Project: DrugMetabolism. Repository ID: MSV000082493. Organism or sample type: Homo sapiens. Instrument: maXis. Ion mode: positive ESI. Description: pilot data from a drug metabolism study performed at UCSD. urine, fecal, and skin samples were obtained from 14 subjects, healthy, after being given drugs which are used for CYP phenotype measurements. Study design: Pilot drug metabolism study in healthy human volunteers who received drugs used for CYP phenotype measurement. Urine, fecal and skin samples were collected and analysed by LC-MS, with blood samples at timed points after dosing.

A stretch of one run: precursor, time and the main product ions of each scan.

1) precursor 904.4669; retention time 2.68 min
80.9428:27 138.0522:27 175.0054:29 226.1202:57 235.1067:28 292.1015:32 375.1715:51 391.2080:33 456.2432:47 459.2384:27 463.9897:41 674.8159:42 707.2203:32 741.4022:37 757.5212:29 806.9015:32 830.9220:33 831.3629:28 857.0130:53 857.2918:28 858.0136:39 865.2365:35 869.2020:31 875.3813:29 887.4490:52 888.4476:46 900.9110:28 904.4686:999

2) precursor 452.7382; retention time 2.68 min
120.0835:46 157.1024:30 217.1340:21 254.1642:56 263.1396:999 264.1431:157 312.6667:61 321.6700:47 322.1749:33 350.1732:100 351.1718:32 361.1915:46 361.6946:25 370.1969:97 371.2055:35 408.2344:48 443.7292:61 444.2270:32 452.7373:131

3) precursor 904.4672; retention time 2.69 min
226.1193:49 237.1275:34 262.0845:36 263.0867:47 319.1879:47 358.1399:34 373.1788:41 400.2028:42 401.2026:45 413.1954:45 535.9624:42 541.0327:49 644.0162:57 706.1606:38 718.1157:41 732.9563:36 748.3540:43 757.3904:36 760.7422:53 786.9050:36 789.6812:56 836.7572:44 857.0308:42 857.4284:42 858.2522:38 869.4304:32 888.4263:34 904.4686:999

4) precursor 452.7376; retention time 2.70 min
120.0822:105 166.0908:46 185.0958:52 195.1142:22 238.1408:26 254.1590:41 255.1659:20 263.0815:21 263.1395:999 264.1413:185 265.1458:36 312.6677:64 315.1469:21 321.6684:55 347.1941:62 350.1722:101 356.2067:32 361.1880:98 361.6932:50 370.1980:95 370.6975:47 371.2108:40 380.2355:34 408.2358:99 443.7316:52 444.2286:37 452.7370:205

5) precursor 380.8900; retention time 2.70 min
97.0650:39 120.0821:999 126.0531:33 138.0537:55 140.0712:68 152.0677:82 153.9818:88 174.1353:64 190.9068:60 226.1517:72 227.1190:70 240.8653:78 261.1197:45 267.1531:280 268.1551:132 270.1846:55 295.0587:51 295.1482:148 296.0536:51 299.1362:45 321.0184:35 350.2172:64 350.7295:93 365.1579:31 380.8913:66

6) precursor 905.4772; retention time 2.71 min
167.0360:138 240.1023:105 252.9173:123 254.1648:123 263.1456:116 403.1721:101 449.0993:165 491.6795:168 510.2444:168 569.0790:123 626.1010:131 639.0311:105 651.3314:131 675.0050:142 755.6737:157 762.9589:109 765.0082:161 805.2547:120 805.9071:131 820.8950:120 821.8927:109 825.3350:105 828.2946:127 836.9225:146 837.1252:150 857.4260:142 902.2974:120 905.4717:999

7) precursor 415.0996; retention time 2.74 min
98.9769:59 120.0809:55 133.1495:63 181.0110:52 184.9745:65 199.1115:67 228.9081:63 246.9235:48 249.1177:54 271.0282:124 272.0992:55 282.9065:74 313.2082:65 314.8065:59 325.0409:81 326.0409:52 334.9845:65 335.0603:70 335.1022:59 352.9834:65 365.6608:55 371.0107:200 375.1384:67 389.0269:204 392.1108:72 397.0862:298 409.0721:57 415.1000:999

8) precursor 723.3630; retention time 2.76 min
86.0984:381 201.1277:83 225.1248:81 284.1569:128 296.1296:79 310.1444:144 350.0175:93 367.2365:270 395.2284:172 396.2339:118 434.9043:91 451.2133:87 464.2121:83 498.8057:95 499.7438:126 500.9141:81 540.2501:85 540.6016:201 540.9130:99 579.9545:97 591.6226:560 591.9500:999 592.2917:403 592.6307:168 629.3087:85 655.8340:75 721.1365:83 723.3629:816

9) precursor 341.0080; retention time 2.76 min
135.0827:59 182.0396:105 183.1209:56 192.8066:123 217.0580:87 261.0516:999 261.3239:85 262.0515:102 263.9901:69 277.0540:133 278.0450:46 282.1155:100 300.7374:44 339.1048:77 341.0076:343

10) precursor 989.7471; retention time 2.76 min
174.0644:89 183.0252:97 221.1287:73 263.1374:144 273.1342:100 283.1404:86 475.2825:84 563.2150:82 732.0729:78 766.3934:84 831.5242:73 848.0506:71 849.9151:82 855.9063:82 882.9243:97 889.1455:89 889.4463:80 890.2032:86 909.3965:95 912.4044:73 916.9672:164 917.7159:142 923.9724:71 928.4319:82 935.1520:84 971.9383:78 985.1598:93 989.7446:999

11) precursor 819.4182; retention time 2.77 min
190.0589:231 197.0921:208 197.1304:381 263.1401:375 264.1489:433 274.0848:208 352.1165:271 352.1843:231 487.2198:237 577.2851:358 644.0054:375 646.8136:266 668.3346:324 730.4104:295 731.3872:231 736.3498:277 774.8087:289 776.0204:220 797.1706:237 799.1846:231 802.4087:283 807.5761:271 808.8754:324 809.8202:254 810.3835:335 814.6595:214 816.3688:214 819.4114:999

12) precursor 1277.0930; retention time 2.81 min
135.0013:449 215.1371:382 344.1861:943 357.2362:359 418.1819:325 457.2620:528 458.2430:370 471.1918:359 524.2942:460 660.9797:438 682.2574:449 858.7559:325 926.4192:325 927.4352:808 952.8176:393 958.4412:348 1012.2790:393 1036.7581:370 1048.4301:449 1048.9781:337 1065.2089:337 1137.5919:348 1157.8878:483 1169.5137:999 1182.6228:382 1197.7305:404 1267.5907:505 1268.0350:438

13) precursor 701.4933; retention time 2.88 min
90.0530:36 167.0095:51 186.0722:39 215.1164:51 358.9482:57 384.7224:39 449.7764:39 465.1838:37 487.8546:69 508.2200:45 523.2344:76 524.2807:48 543.2320:39 562.9235:36 580.8214:45 581.2104:37 582.8155:52 613.3062:57 622.0240:42 631.3754:46 643.8940:45 644.0122:999 645.9576:52 646.0269:63 666.9831:54 679.9927:42 699.4025:37 701.4865:411

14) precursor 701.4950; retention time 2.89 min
80.9490:47 86.1000:51 175.0983:57 186.0775:73 204.9396:63 225.0408:59 352.1705:57 362.1132:78 382.1633:51 395.7003:64 420.9619:61 455.9643:81 485.8051:47 528.2095:63 564.7795:46 568.7714:98 572.0434:52 607.0693:52 625.9986:61 633.3814:71 642.8808:49 644.0143:999 645.0110:152 646.0198:54 648.6201:47 659.2117:49 660.9189:54 701.4915:238

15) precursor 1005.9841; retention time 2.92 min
118.9712:394 132.9861:298 135.0032:317 395.2270:346 420.2250:307 464.1533:355 481.9439:432 492.2227:355 539.2203:327 576.8885:317 644.0001:298 656.3172:336 656.4633:336 702.9877:365 755.8725:336 761.8027:336 808.8851:327 830.2988:336 869.9818:327 880.8093:298 885.7283:365 903.3195:451 914.7235:317 918.1723:442 934.6248:500 970.9438:355 1002.9842:432 1005.9758:999

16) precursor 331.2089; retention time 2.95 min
121.0709:121 123.1203:62 190.9858:72 201.0923:102 201.1232:72 203.1393:79 220.8796:74 226.0742:62 233.0013:59 241.0915:102 253.2010:52 255.1137:74 265.1927:82 266.9004:42 283.1063:89 293.0225:72 295.2166:84 301.1085:146 301.2122:82 314.2203:87 331.2119:999

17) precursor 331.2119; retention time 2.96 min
80.9491:63 83.0202:63 97.9433:80 117.0709:98 127.1192:110 137.0938:88 144.0975:90 157.1030:65 172.9734:63 186.9354:68 193.1203:68 239.0183:68 241.1002:73 255.1136:48 257.1204:55 283.1080:245 289.1795:78 295.1903:58 301.1101:340 311.1812:53 313.1495:108 328.0540:40 331.2080:999

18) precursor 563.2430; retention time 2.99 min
177.1173:68 199.0232:59 199.1336:104 200.0269:51 285.1331:53 332.9931:63 370.1460:93 382.7582:91 385.2066:66 387.2179:999 388.2051:95 389.1613:55 389.2257:284 389.7358:55 390.2423:78 405.2386:97 423.0568:55 429.2104:76 434.7988:83 439.0616:70 442.7038:59 464.9043:49 502.9943:57 523.0218:57 537.2136:61 552.2559:51 560.3005:70 563.2416:741

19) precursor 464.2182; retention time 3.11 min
147.0419:38 160.0512:38 198.1198:47 220.7446:37 221.0797:33 224.1262:35 253.1924:49 255.1088:47 262.9245:34 270.1310:38 289.1616:43 297.1236:266 298.1219:72 299.1259:42 300.9001:42 311.1317:30 313.1271:41 314.1745:33 344.1817:37 354.9134:33 358.1534:39 364.0575:39 375.1474:35 377.0139:41 385.0438:75 404.1959:67 422.1028:37 464.2204:999

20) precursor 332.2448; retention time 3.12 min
85.0286:158 135.1163:84 144.1069:77 145.0466:210 153.1279:97 154.1335:132 239.1189:84 255.1601:135 265.0306:113 265.0810:90 271.1195:106 273.1063:110 273.1686:68 274.1743:203 297.0360:84 308.8922:58 311.0044:110 315.2238:64 332.2462:999

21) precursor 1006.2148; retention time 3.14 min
122.0643:124 130.0626:75 253.1940:75 259.0945:65 276.1319:87 394.8481:104 403.1960:72 512.2414:94 600.9953:62 644.0120:999 691.1031:75 748.0087:154 749.8474:94 769.3966:72 770.2518:62 787.5907:65 794.8233:60 820.7061:97 824.2980:72 844.3696:62 875.8323:65 906.0358:70 917.1405:65 920.4221:60 956.5354:75 971.9821:89 982.3905:209 988.1170:67

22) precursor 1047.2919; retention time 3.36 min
120.0800:137 138.0524:193 187.1497:125 201.1332:118 204.0854:311 215.1380:229 272.1700:179 274.0908:247 277.1201:179 343.2093:999 344.2107:137 376.1918:146 427.2905:207 691.3641:120 873.4742:146 927.8005:153 932.9474:170 939.1556:153 974.6155:141 997.1102:205 997.8807:134 1002.3677:132 1009.9963:132 1018.4593:181 1021.2612:144 1037.4552:148 1039.0555:193 1047.2854:641

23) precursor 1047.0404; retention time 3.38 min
138.0556:91 161.0927:123 186.0762:111 215.1398:251 265.1914:83 274.0990:89 282.1469:79 292.1037:111 328.2218:198 329.2271:111 343.2087:999 344.2069:172 362.1573:89 394.1564:83 396.1822:104 405.1748:83 493.3076:89 575.3817:85 585.5147:100 703.4068:111 715.3419:96 759.9880:134 767.8998:87 814.7783:79 847.7950:79 991.8918:102 1045.3583:93 1047.0356:244

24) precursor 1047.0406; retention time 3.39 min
186.0719:88 187.1468:107 213.1591:162 215.1390:158 218.0931:87 245.1272:99 272.1695:162 274.0923:91 328.2231:257 329.2243:129 343.2084:999 344.2168:173 392.1967:102 394.1963:95 427.2813:85 458.2162:93 574.3579:140 703.4156:140 935.8353:87 981.3114:88 987.6395:106 1030.9767:159 1042.5321:154 1042.8502:95 1043.1238:98 1043.5342:91 1044.5389:132 1047.0437:455

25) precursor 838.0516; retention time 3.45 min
169.1331:54 187.1453:335 209.0920:67 213.1617:61 215.1401:255 217.1342:171 228.1356:68 245.1290:80 245.1592:58 247.1493:110 272.1715:127 277.1175:116 328.2229:338 329.2224:61 343.2073:999 344.2087:190 376.1922:105 427.2957:52 461.2743:98 466.2654:65 489.2608:72 505.2885:52 703.3926:61 795.0141:129 795.2177:99 796.4160:69 838.0398:274

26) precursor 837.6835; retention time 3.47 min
187.1455:457 215.1384:277 216.1399:100 217.1320:167 228.1326:69 239.1130:69 245.1256:74 249.1230:70 254.1589:123 257.1236:112 272.1722:77 277.1164:144 279.1157:74 313.1943:69 328.2184:227 343.1723:86 343.2099:999 344.2107:150 358.2086:127 399.2967:96 427.2874:296 504.2451:85 590.3184:73 703.4049:89 732.4338:61 795.0041:61 802.4854:61 834.3195:82

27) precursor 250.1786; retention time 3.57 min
153.1283:49 227.0856:120 250.1795:999

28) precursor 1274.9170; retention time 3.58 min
86.0992:285 183.1482:253 185.0960:220 204.0946:294 231.1171:237 274.0900:257 523.7750:232 595.1083:257 656.5930:212 986.8045:371 989.7282:302 1017.8307:342 1062.9260:261 1108.4570:224 1116.7129:224 1135.8480:355 1172.4102:224 1173.5261:326 1217.7418:265 1243.2548:241 1252.7582:265 1258.3112:216 1260.5361:232 1264.3240:257 1268.2109:290 1270.6466:322 1274.9200:999

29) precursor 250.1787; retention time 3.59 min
249.1477:365 250.0992:53 250.1274:74 250.1800:999

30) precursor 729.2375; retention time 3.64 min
269.0491:57 275.0657:33 287.0581:38 305.0688:31 323.0783:51 499.1433:288 500.1464:78 501.1488:22 517.1534:999 518.1590:293 519.1601:54

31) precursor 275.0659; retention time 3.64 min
168.1708:8 186.0971:6 187.1060:9 199.9341:7 202.1196:6 223.1714:8 227.0950:8 229.9929:8 256.1647:6 256.2677:7 275.0659:999

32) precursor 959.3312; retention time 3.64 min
269.0484:55 287.0580:38 305.0706:23 323.0785:22 499.1432:368 500.1476:118 517.1537:999 518.1577:322 519.1586:63 729.2384:119 730.2405:54

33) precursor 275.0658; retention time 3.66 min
95.0848:17 102.0903:14 159.0779:21 165.0816:10 170.0712:13 203.1845:19 215.1590:9 217.0643:18 229.2320:19 233.2524:24 239.1632:13 256.1578:11 256.2450:12 273.1027:18 273.2691:21 275.0663:999

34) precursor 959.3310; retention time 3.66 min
269.0487:35 287.0590:28 323.0793:21 499.1434:385 500.1468:120 501.1526:23 517.1536:999 518.1566:290 519.1583:39 729.2374:102 730.2424:65 731.2477:24

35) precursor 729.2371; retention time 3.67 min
269.0457:64 275.0631:48 277.0812:23 287.0278:25 287.0569:68 293.0657:26 305.0712:37 306.0792:20 323.0784:68 461.2600:21 499.0964:24 499.1404:224 500.1465:58 501.1530:32 517.1536:999 518.1571:445 519.1565:66 520.1696:23 521.1500:62

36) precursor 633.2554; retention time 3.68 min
104.0519:45 159.0293:35 185.0911:34 205.0982:76 225.0625:36 233.1571:33 241.1322:33 255.1219:61 286.1324:128 287.1376:36 296.0536:35 298.8300:43 299.1410:474 300.1420:123 301.1160:64 301.1462:35 315.1004:40 315.1332:43 333.1420:39 343.1602:41 355.1282:39 370.1627:43 378.3065:40 429.1677:169 435.2222:36 479.8969:42 583.0740:36 633.2596:999

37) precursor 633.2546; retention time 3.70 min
132.9864:43 163.0857:42 191.0868:80 205.0926:43 215.0780:42 227.1215:42 229.0953:46 255.1116:73 286.1447:54 295.1089:42 299.1399:567 300.1234:45 315.1314:72 325.1131:62 326.1288:75 327.1353:52 369.1494:79 385.1558:43 427.1474:93 429.1766:64 430.1639:128 457.0937:54 459.3492:52 515.2236:105 587.9938:59 596.9882:51 631.2340:46 633.2554:999

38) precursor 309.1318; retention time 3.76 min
138.1044:116 184.9030:102 199.0583:80 262.1856:58 269.1392:88 273.1745:66 290.0132:50 307.0970:66 307.2032:201 309.1330:999

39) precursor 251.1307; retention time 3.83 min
95.0856:45 123.0450:49 135.0423:101 150.0725:61 153.0532:104 168.9326:45 186.1050:46 192.0334:53 193.8091:38 209.1156:999 217.1611:40 222.1522:35 241.0700:40

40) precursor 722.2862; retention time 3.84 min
84.0454:89 132.0113:150 190.9755:79 235.1320:74 271.1455:116 283.0912:74 287.1302:135 299.0389:116 299.1379:999 300.1430:453 315.1324:111 406.1443:229 418.0936:86 418.1427:792 419.1472:295 420.1501:185 422.1780:79 435.1671:81 436.1434:185 476.8623:98 513.2707:86 566.0577:106 605.1844:81 610.6378:93 658.9984:91 704.2714:320 705.3621:111 722.2774:116

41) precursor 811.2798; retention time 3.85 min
129.1059:136 155.0820:118 258.1366:106 286.1286:124 299.1399:999 300.1358:142 329.0911:100 337.2017:133 403.1370:100 495.1479:148 506.1578:112 507.1457:257 525.1474:103 547.8995:118 561.9584:103 580.9067:97 584.2603:708 585.1702:139 585.2668:563 644.0144:97 697.8323:103 706.9883:97 712.4304:142 746.4288:118 786.8144:160 793.2617:112 794.2736:115 811.2919:179

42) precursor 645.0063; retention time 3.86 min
101.0590:999 102.0695:892 171.0222:680 208.8876:702 256.2326:659 289.1230:765 311.1436:425 316.1386:510 337.0071:468 402.9387:574 426.8311:446 427.9001:765 433.8522:659 443.1298:659 449.2508:702 462.9720:510 465.2181:404 488.8283:404 489.1743:744 553.3488:702 559.0385:489 564.5439:680 580.3838:425 582.8314:999 599.2432:553 602.8602:468 642.3356:723 643.3095:808

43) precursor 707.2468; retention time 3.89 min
83.0252:78 135.0068:86 185.1669:86 196.0852:69 196.8641:121 199.0223:155 243.1833:104 293.1145:95 355.1867:164 359.0947:81 375.0507:377 467.1329:92 489.0002:92 512.9780:75 517.8681:112 531.2337:72 541.9536:86 544.9573:101 572.9833:81 594.5252:95 604.7168:83 644.0166:999 645.0139:539 645.0607:98 655.6465:112 666.0450:75 703.5082:89 707.2466:449

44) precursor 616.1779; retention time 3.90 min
184.9648:88 212.9209:59 235.0244:47 244.9248:61 246.9815:56 248.9101:63 250.9144:54 270.9862:49 273.0849:46 367.1909:69 448.8500:71 476.0137:86 477.9841:52 478.9638:49 498.1568:154 501.8186:56 503.0000:51 524.8618:47 531.2294:49 544.1545:59 556.8160:47 557.1639:198 558.1574:86 561.4595:49 597.2446:56 600.2761:86 614.1695:80 616.1760:999

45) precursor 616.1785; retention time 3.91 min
137.0036:30 137.8479:23 195.1756:23 204.9758:46 229.9238:27 243.9332:21 266.9848:27 274.9297:24 304.9442:25 312.9366:26 331.9507:45 336.9450:25 374.1426:23 393.9688:40 432.8318:34 456.9394:27 457.9780:24 480.2293:22 498.1468:40 499.1483:41 511.0663:22 540.0096:48 557.1616:195 558.1581:49 585.7776:32 601.0682:27 614.1826:69 616.1776:999

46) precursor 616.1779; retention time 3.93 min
241.9500:15 265.9438:16 289.9392:20 333.9411:15 351.9515:19 364.2372:17 395.9567:14 415.9745:23 423.9001:14 432.8301:19 443.6708:21 455.9753:14 463.2178:15 470.1506:14 475.9920:32 498.1487:87 499.1523:32 508.7681:16 522.2622:14 539.9763:17 545.3143:14 555.1807:23 557.1619:169 558.1671:101 559.1727:30 614.1800:96 614.5467:21 616.1779:999

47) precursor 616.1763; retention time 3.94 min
80.9530:15 159.0786:11 170.0816:12 269.9346:11 274.9261:9 276.0045:12 291.9468:16 313.1555:11 332.9379:9 349.0134:11 391.9721:9 412.2100:10 442.8378:10 458.8175:10 477.9725:10 497.1453:19 498.1464:45 499.1552:32 540.0030:24 557.1635:172 558.0188:11 558.1660:70 559.3207:10 574.9748:13 599.2507:11 600.1750:11 614.1822:58 616.1776:999

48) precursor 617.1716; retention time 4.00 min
225.9769:87 227.9265:91 239.1422:64 245.9401:103 252.9321:64 267.9443:114 269.9379:96 289.9439:109 290.9226:78 331.9799:61 342.9525:57 353.9489:64 371.9613:60 391.9719:134 413.9745:211 455.9901:64 475.9918:140 477.9941:218 484.1270:115 498.1426:152 540.0042:451 557.1660:276 558.0262:87 558.1624:118 578.2920:61 597.3365:60 614.1660:127 617.1773:999

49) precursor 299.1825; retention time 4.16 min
147.0105:37 153.0949:59 168.0776:51 170.1174:51 211.1275:64 214.8660:44 229.1298:57 255.1126:59 258.1437:89 282.2852:64 297.1561:40 299.1848:999

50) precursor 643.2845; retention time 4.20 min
156.0388:47 177.9926:64 194.9344:65 203.0465:40 203.1783:40 208.1032:41 221.1322:65 266.1701:64 283.0191:230 317.1750:47 339.8566:61 361.2712:61 370.1411:38 383.2571:43 406.0599:38 434.9069:41 442.8202:46 463.2205:349 481.2207:97 499.8794:52 538.2811:49 555.9800:41 597.9973:47 599.3252:53 629.0634:52 631.1781:40 641.2847:43 643.2836:999

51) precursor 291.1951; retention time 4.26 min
160.0607:137 187.0434:46 211.0992:84 211.2001:41 217.1991:58 230.8474:84 249.8817:79 291.1916:999
